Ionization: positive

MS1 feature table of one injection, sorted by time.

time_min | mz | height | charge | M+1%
11.81 | 139.994 | 4.2e1 | - | -
11.81 | 137.969 | 1.1e1 | - | -
11.81 | 245.896 | 7.1e0 | - | -
11.82 | 158.002 | 9.1e0 | - | -
11.82 | 507.293 | 8.1e0 | - | -
11.83 | 101.072 | 1.5e1 | - | -
11.84 | 102.095 | 1.3e1 | - | -
11.84 | 140.963 | 9.4e0 | - | -
11.86 | 415.315 | 1.2e1 | - | -
11.86 | 243.899 | 1.2e1 | - | -
11.86 | 100.015 | 1.2e1 | - | -
11.86 | 112.975 | 8.1e0 | - | -
11.86 | 113.520 | 4.1e0 | - | -
11.88 | 496.357 | 1.9e1 | - | -
11.88 | 112.524 | 1.5e1 | - | -
11.88 | 101.011 | 1.3e1 | - | -
11.88 | 165.997 | 1.2e1 | - | -
11.88 | 260.895 | 6.1e0 | - | -
11.88 | 102.511 | 5.1e0 | - | -
11.89 | 459.338 | 7.1e0 | - | -
11.89 | 306.285 | 4.1e0 | - | -
11.91 | 467.373 | 1.9e1 | - | -
11.91 | 572.462 | 1.6e1 | - | -
11.91 | 111.989 | 1.1e1 | - | -
11.91 | 151.957 | 5.1e0 | - | -
11.91 | 528.421 | 3.4e1 | - | -
11.91 | 313.920 | 1.3e1 | - | -
11.92 | 115.971 | 2.4e1 | - | -
11.92 | 112.520 | 1.7e1 | - | -
11.92 | 101.076 | 1.2e1 | - | -
11.92 | 124.966 | 7.2e0 | - | -
11.92 | 102.140 | 4.1e0 | - | -
11.93 | 184.991 | 3.2e1 | - | -
11.94 | 336.298 | 3.5e1 | - | -
11.94 | 115.966 | 2.4e1 | - | -
11.94 | 159.976 | 7.6e0 | - | -
11.94 | 130.008 | 6.4e0 | - | -
11.95 | 454.387 | 4.3e1 | - | -
11.95 | 158.967 | 3.2e1 | - | -
11.95 | 425.357 | 1.2e1 | - | -
11.95 | 397.348 | 1.2e1 | - | -
11.95 | 512.426 | 1.0e1 | - | -
11.95 | 137.976 | 1.0e1 | - | -
11.96 | 468.393 | 2.2e1 | - | -
11.96 | 498.409 | 2.2e1 | - | -
11.96 | 201.013 | 1.8e1 | - | -
11.96 | 597.304 | 9.1e0 | - | -
11.96 | 114.020 | 4.1e0 | - | -
11.97 | 291.266 | 2.7e1 | - | -
11.97 | 313.248 | 3.7e1 | - | -
11.98 | 258.898 | 5.1e0 | - | -
11.98 | 149.039 | 5.1e0 | - | -
11.99 | 415.312 | 2.2e1 | - | -
12.00 | 410.356 | 4.4e1 | - | -
12.00 | 424.375 | 3.7e1 | - | -
12.00 | 459.342 | 2.3e1 | - | -
12.00 | 112.525 | 2.1e1 | - | -
12.00 | 113.021 | 2.0e1 | - | -
12.00 | 128.960 | 1.8e1 | - | -
12.01 | 141.002 | 1.8e1 | - | -
12.02 | 165.990 | 1.5e1 | - | -
12.02 | 533.388 | 1.3e1 | - | -
12.02 | 579.303 | 2.3e1 | - | -
12.02 | 115.973 | 2.0e1 | - | -
12.02 | 130.973 | 1.8e1 | - | -
12.03 | 396.339 | 4.2e1 | - | -
12.03 | 101.968 | 5.1e0 | - | -
12.03 | 489.250 | 5.1e0 | - | -
12.04 | 155.000 | 1.9e1 | - | -
12.04 | 100.015 | 8.1e0 | - | -
12.04 | 142.967 | 7.1e0 | - | -
12.04 | 151.098 | 5.1e0 | - | -
12.05 | 467.358 | 1.3e1 | - | -
12.05 | 576.418 | 6.1e0 | - | -
12.05 | 102.513 | 5.1e0 | - | -
12.05 | 100.965 | 5.0e0 | - | -
12.06 | 102.095 | 1.3e1 | - | -
12.06 | 125.971 | 1.0e1 | - | -
12.06 | 101.511 | 8.8e0 | - | -
12.06 | 577.397 | 7.1e0 | - | -
12.07 | 277.192 | 2.6e1 | - | -
12.07 | 313.915 | 1.2e1 | - | -
12.07 | 305.275 | 1.0e1 | - | -
12.07 | 167.998 | 4.1e0 | - | -
12.08 | 112.520 | 1.9e1 | - | -
12.08 | 125.967 | 1.1e1 | - | -
12.08 | 138.980 | 9.1e0 | - | -
12.08 | 101.015 | 8.1e0 | - | -
12.08 | 137.964 | 7.1e0 | - | -
12.08 | 143.966 | 3.4e1 | - | -
12.08 | 102.099 | 1.5e1 | - | -
12.08 | 117.964 | 1.2e1 | - | -
12.09 | 101.507 | 8.1e0 | - | -
12.09 | 101.968 | 5.1e0 | - | -
12.10 | 144.990 | 1.1e1 | - | -
12.11 | 484.396 | 4.2e1 | - | -
12.12 | 241.898 | 2.2e1 | - | -
12.12 | 115.969 | 2.1e1 | - | -
12.12 | 284.932 | 1.0e1 | - | -
12.12 | 102.135 | 6.2e0 | - | -
